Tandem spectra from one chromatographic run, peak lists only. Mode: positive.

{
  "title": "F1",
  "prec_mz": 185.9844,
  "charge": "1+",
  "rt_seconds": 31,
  "mz": [84.0441, 85.0284, 106.0646, 113.9639, 114.0551, 126.0554, 131.9738, 159.9692],
  "intensity": [348, 703, 390, 630, 999, 681, 358, 326]
}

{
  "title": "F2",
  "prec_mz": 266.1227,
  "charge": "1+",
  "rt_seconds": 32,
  "mz": [142.9813, 156.9976, 185.0294, 197.0284, 199.0445, 232.8734, 241.0913, 243.1070, 266.1243],
  "intensity": [58, 240, 70, 100, 415, 41, 999, 544, 126]
}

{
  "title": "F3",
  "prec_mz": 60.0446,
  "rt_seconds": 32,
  "mz": [54.0058, 60.0447],
  "intensity": [5, 999]
}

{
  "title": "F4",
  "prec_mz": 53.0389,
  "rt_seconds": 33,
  "mz": [50.0155, 51.0233, 53.0390],
  "intensity": [17, 73, 999]
}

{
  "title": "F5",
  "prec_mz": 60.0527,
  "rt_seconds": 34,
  "mz": [54.0060, 60.0528],
  "intensity": [7, 999]
}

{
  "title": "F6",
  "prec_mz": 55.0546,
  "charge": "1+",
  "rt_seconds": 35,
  "mz": [51.0233, 53.0026, 53.0389, 55.0546],
  "intensity": [17, 127, 350, 999]
}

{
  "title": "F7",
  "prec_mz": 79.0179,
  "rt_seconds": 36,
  "mz": [52.0311, 53.0026, 53.0390, 55.0182, 56.9651, 67.5100, 76.5152],
  "intensity": [51, 182, 84, 53, 999, 177, 241]
}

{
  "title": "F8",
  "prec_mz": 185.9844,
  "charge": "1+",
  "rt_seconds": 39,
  "mz": [85.0283, 111.8691, 113.9640, 114.0557, 126.0545, 127.1517, 131.9747, 135.0523],
  "intensity": [950, 353, 723, 691, 999, 367, 610, 381]
}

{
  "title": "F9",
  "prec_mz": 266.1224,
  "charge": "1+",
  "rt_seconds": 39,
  "mz": [116.9662, 142.9823, 149.0598, 156.9976, 159.0132, 185.0289, 197.0287, 199.0445, 241.0912, 243.1068, 266.1255],
  "intensity": [46, 72, 41, 320, 64, 84, 108, 394, 999, 589, 136]
}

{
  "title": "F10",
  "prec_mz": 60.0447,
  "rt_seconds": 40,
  "mz": [54.0058, 60.0447],
  "intensity": [6, 999]
}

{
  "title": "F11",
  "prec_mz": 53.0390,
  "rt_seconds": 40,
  "mz": [50.0155, 51.0233, 53.0389],
  "intensity": [23, 76, 999]
}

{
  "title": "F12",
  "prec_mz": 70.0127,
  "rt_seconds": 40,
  "mz": [56.9651, 67.5100],
  "intensity": [999, 215]
}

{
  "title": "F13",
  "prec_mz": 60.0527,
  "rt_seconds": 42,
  "mz": [60.0447, 60.0528, 60.0810],
  "intensity": [999, 793, 601]
}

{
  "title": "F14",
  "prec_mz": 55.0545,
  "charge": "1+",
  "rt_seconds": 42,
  "mz": [51.0233, 53.0026, 53.0389, 55.0546],
  "intensity": [16, 150, 374, 999]
}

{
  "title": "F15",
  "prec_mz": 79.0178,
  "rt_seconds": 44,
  "mz": [53.0026, 53.0390, 55.0182, 56.9651, 67.5100, 76.5152],
  "intensity": [227, 90, 45, 999, 236, 238]
}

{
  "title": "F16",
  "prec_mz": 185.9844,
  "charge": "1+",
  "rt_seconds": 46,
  "mz": [77.9600, 85.0284, 106.0653, 113.9634, 114.0550, 126.0551, 131.9739, 141.9576, 159.9695],
  "intensity": [331, 498, 381, 345, 554, 999, 390, 358, 400]
}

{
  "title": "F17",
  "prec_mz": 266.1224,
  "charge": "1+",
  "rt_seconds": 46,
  "mz": [116.9661, 142.9821, 156.9973, 185.0290, 197.0289, 199.0445, 241.0911, 243.1067, 266.1242],
  "intensity": [61, 118, 283, 72, 117, 514, 999, 573, 132]
}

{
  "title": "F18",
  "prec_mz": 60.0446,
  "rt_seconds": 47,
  "mz": [58.9400, 59.9305, 60.0447, 60.0528, 60.0810],
  "intensity": [6, 6, 999, 721, 570]
}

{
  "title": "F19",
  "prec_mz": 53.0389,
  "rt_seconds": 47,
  "mz": [50.0155, 51.0233, 53.0389],
  "intensity": [21, 76, 999]
}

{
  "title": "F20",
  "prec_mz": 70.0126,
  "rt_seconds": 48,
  "mz": [56.9651, 67.5100],
  "intensity": [999, 159]
}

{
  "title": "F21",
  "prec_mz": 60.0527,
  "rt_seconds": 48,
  "mz": [60.0447, 60.0528, 60.0810],
  "intensity": [999, 749, 596]
}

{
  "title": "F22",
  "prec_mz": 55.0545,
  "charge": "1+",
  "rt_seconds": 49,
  "mz": [51.0233, 53.0026, 53.0390, 55.0546],
  "intensity": [18, 176, 323, 999]
}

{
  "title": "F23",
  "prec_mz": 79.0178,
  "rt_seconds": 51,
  "mz": [53.0026, 53.0389, 55.0182, 56.9651, 67.5100, 76.5152],
  "intensity": [174, 111, 66, 999, 259, 282]
}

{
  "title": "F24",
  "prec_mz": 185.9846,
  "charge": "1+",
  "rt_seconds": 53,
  "mz": [85.0284, 106.0654, 114.0550, 126.0551, 143.9653, 145.0580],
  "intensity": [999, 452, 548, 885, 369, 310]
}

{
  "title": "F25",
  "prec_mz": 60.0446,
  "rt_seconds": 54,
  "mz": [54.0059, 60.0447],
  "intensity": [9, 999]
}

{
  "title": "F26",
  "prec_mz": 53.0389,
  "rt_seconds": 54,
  "mz": [50.0155, 51.0233, 53.0389],
  "intensity": [20, 77, 999]
}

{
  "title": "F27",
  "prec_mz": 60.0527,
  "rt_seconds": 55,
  "mz": [54.0059, 60.0527],
  "intensity": [18, 999]
}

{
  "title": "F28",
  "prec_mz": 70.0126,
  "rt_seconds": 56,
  "mz": [56.9651, 67.5100],
  "intensity": [999, 233]
}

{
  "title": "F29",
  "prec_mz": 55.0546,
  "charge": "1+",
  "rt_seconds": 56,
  "mz": [51.0233, 53.0026, 53.0390, 55.0546],
  "intensity": [17, 121, 356, 999]
}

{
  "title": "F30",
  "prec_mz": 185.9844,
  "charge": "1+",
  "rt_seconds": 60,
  "mz": [60.8992, 68.0424, 76.8895, 80.9536, 85.0284, 102.9511, 106.0652, 114.0548, 126.0550],
  "intensity": [275, 293, 290, 300, 833, 346, 654, 394, 999]
}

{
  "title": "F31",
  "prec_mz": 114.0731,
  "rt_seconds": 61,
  "mz": [72.0808, 72.9371, 73.0468, 86.0712, 90.9477, 91.0573, 108.9583],
  "intensity": [46, 999, 66, 92, 520, 243, 109]
}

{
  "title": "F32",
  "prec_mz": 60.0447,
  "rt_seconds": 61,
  "mz": [60.0447, 60.0528, 60.0810],
  "intensity": [999, 855, 545]
}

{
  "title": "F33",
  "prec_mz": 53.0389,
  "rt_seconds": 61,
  "mz": [50.0155, 51.0233, 53.0389],
  "intensity": [27, 73, 999]
}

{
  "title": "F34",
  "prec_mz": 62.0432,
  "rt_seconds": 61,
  "mz": [50.0603, 58.1924, 59.5213, 60.3337, 62.0433],
  "intensity": [23, 29, 66, 25, 999]
}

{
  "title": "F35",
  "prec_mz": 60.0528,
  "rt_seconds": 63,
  "mz": [54.0059, 60.0527],
  "intensity": [9, 999]
}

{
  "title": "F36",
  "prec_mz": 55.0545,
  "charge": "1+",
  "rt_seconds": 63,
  "mz": [51.0233, 53.0026, 53.0390, 55.0546],
  "intensity": [16, 139, 368, 999]
}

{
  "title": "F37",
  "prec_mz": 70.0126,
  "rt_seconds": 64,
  "mz": [56.9651, 67.5100],
  "intensity": [999, 297]
}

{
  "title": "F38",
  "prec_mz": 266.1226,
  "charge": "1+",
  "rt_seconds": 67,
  "mz": [142.9818, 156.9980, 159.0132, 185.0290, 197.0287, 199.0446, 201.0609, 241.0912, 243.1067, 266.1230],
  "intensity": [95, 319, 71, 102, 152, 557, 57, 999, 591, 110]
}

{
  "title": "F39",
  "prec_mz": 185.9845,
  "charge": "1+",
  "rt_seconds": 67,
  "mz": [51.9478, 85.0286, 106.0659, 113.9636, 114.0555, 117.9183, 126.0550, 131.9741, 143.9653, 170.0754],
  "intensity": [291, 612, 327, 602, 842, 377, 999, 566, 453, 386]
}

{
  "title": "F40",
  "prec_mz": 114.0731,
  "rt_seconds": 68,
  "mz": [72.0808, 72.9372, 73.0468, 86.0713, 90.9477, 91.0573, 108.9583],
  "intensity": [47, 999, 65, 93, 546, 240, 112]
}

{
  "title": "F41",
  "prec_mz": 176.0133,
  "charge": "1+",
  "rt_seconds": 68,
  "mz": [97.0076, 106.9920, 125.0025, 130.0651, 158.0028, 176.0133],
  "intensity": [137, 288, 999, 44, 403, 251]
}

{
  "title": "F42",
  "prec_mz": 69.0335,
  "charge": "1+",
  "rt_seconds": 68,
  "mz": [53.0025, 69.0336],
  "intensity": [105, 999]
}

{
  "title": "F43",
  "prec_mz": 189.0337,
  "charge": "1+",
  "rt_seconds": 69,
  "mz": [97.0075, 106.9919, 125.0025, 134.9869, 152.9974, 189.0336],
  "intensity": [76, 345, 999, 383, 881, 279]
}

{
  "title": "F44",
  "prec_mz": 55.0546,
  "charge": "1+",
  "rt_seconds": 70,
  "mz": [51.0234, 53.0026, 53.0390, 55.0546],
  "intensity": [15, 133, 305, 999]
}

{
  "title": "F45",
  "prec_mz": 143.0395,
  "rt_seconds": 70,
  "mz": [97.0076, 120.0236],
  "intensity": [179, 999]
}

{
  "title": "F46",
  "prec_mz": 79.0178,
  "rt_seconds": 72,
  "mz": [56.9651, 60.9867, 67.5100, 76.5152],
  "intensity": [999, 398, 222, 261]
}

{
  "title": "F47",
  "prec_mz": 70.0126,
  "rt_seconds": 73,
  "mz": [56.9651, 67.5100],
  "intensity": [999, 233]
}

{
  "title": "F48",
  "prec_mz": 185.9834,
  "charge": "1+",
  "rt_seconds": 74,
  "mz": [61.9800, 84.9595, 85.0282, 106.0644, 114.0547, 126.0552, 162.9924, 168.0487, 175.9856],
  "intensity": [335, 999, 629, 397, 821, 850, 566, 361, 546]
}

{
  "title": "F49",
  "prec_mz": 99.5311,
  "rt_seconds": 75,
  "mz": [58.9981, 77.0083, 82.0138, 95.0190, 97.0077],
  "intensity": [775, 378, 999, 83, 41]
}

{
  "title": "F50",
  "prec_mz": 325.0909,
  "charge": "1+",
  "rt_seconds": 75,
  "mz": [186.0175, 198.0284, 213.9723, 214.0119, 279.0861, 306.9231],
  "intensity": [77, 128, 182, 999, 238, 42]
}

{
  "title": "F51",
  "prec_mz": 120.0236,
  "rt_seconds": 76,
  "mz": [60.9866, 78.9970, 97.0076, 102.0130, 102.0219, 120.0236],
  "intensity": [56, 123, 573, 44, 72, 999]
}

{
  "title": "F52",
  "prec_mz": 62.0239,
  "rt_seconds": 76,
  "mz": [50.5162, 58.9981, 59.5214, 60.0216],
  "intensity": [42, 249, 999, 47]
}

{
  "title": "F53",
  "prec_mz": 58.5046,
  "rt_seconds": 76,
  "mz": [56.9651],
  "intensity": [999]
}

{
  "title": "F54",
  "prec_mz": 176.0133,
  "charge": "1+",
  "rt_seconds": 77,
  "mz": [97.0076, 106.9919, 125.0025, 153.0499, 158.0027, 176.0132],
  "intensity": [125, 316, 999, 90, 363, 251]
}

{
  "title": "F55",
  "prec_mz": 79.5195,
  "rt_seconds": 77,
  "mz": [56.9651, 58.5048, 59.5213, 60.9867, 67.5100, 68.5264, 71.0291, 76.5151],
  "intensity": [999, 44, 89, 49, 253, 40, 230, 211]
}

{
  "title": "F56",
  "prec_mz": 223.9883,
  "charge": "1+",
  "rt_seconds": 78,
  "mz": [156.9974, 190.9887, 199.0444, 200.9725, 218.9835],
  "intensity": [57, 104, 65, 57, 999]
}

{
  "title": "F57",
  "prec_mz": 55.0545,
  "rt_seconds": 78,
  "mz": [51.0233, 53.0025, 53.0389, 55.0545],
  "intensity": [21, 154, 369, 999]
}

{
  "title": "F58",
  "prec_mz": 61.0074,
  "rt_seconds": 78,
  "mz": [56.9651],
  "intensity": [999]
}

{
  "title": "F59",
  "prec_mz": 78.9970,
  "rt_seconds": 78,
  "mz": [56.9651, 58.5048, 60.9867, 67.5100, 76.5152, 78.9970],
  "intensity": [999, 51, 95, 205, 249, 161]
}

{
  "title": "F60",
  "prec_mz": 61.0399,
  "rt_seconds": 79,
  "mz": [56.9651, 61.0399],
  "intensity": [36, 999]
}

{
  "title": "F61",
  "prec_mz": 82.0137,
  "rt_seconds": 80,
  "mz": [58.9981, 71.0291, 77.0083, 80.0343, 82.0138],
  "intensity": [364, 999, 199, 522, 74]
}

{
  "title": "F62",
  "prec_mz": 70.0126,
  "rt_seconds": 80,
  "mz": [56.9651, 67.5100],
  "intensity": [999, 234]
}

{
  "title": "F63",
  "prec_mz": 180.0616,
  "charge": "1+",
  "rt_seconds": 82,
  "mz": [92.0804, 105.0336, 152.0669, 170.0774, 180.0617],
  "intensity": [35, 33, 656, 809, 999]
}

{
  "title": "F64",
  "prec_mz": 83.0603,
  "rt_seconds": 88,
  "mz": [56.0498, 83.0604],
  "intensity": [166, 999]
}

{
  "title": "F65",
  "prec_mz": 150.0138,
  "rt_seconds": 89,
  "mz": [62.9820, 120.0032, 150.0138],
  "intensity": [543, 999, 813]
}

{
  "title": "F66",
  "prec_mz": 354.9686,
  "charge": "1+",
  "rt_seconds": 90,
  "mz": [150.0138, 169.9858, 185.9597, 250.0924, 297.0102],
  "intensity": [999, 179, 46, 63, 160]
}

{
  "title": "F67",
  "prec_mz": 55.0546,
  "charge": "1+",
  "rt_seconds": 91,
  "mz": [51.0233, 53.0026, 53.0390, 55.0546],
  "intensity": [22, 156, 375, 999]
}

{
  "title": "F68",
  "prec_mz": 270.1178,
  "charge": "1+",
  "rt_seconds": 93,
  "mz": [68.0142, 71.8932, 76.9834, 85.9944, 91.0600, 92.0801, 97.0283, 126.0218, 130.9063, 138.0221, 161.1873, 168.0319, 180.0332, 183.9881, 204.0322, 234.0422, 252.0532],
  "intensity": [66, 63, 57, 58, 59, 89, 365, 305, 78, 694, 71, 165, 120, 73, 346, 101, 999]
}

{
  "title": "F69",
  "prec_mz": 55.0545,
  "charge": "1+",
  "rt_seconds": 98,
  "mz": [53.0025, 53.0390, 55.0546],
  "intensity": [190, 355, 999]
}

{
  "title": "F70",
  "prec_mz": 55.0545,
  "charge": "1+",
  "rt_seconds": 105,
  "mz": [53.0026, 53.0390, 55.0546],
  "intensity": [160, 349, 999]
}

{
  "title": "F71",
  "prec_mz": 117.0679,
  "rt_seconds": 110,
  "mz": [69.0336, 70.0652, 71.0685],
  "intensity": [56, 284, 999]
}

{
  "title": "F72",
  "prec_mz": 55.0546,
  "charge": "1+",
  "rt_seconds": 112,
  "mz": [51.0234, 53.0025, 53.0389, 55.0546],
  "intensity": [15, 137, 338, 999]
}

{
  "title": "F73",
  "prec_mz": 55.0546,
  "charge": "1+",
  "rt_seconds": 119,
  "mz": [51.0232, 53.0026, 53.0390, 55.0546],
  "intensity": [19, 145, 337, 999]
}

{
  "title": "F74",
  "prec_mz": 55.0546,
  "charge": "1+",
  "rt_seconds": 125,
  "mz": [51.0233, 53.0026, 53.0390, 55.0546],
  "intensity": [26, 135, 341, 999]
}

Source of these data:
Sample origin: Homo sapiens
Method: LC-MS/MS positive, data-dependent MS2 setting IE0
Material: vaginal fluid
Study: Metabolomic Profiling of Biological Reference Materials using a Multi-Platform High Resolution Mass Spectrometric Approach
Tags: Metabolomics, Biofluid
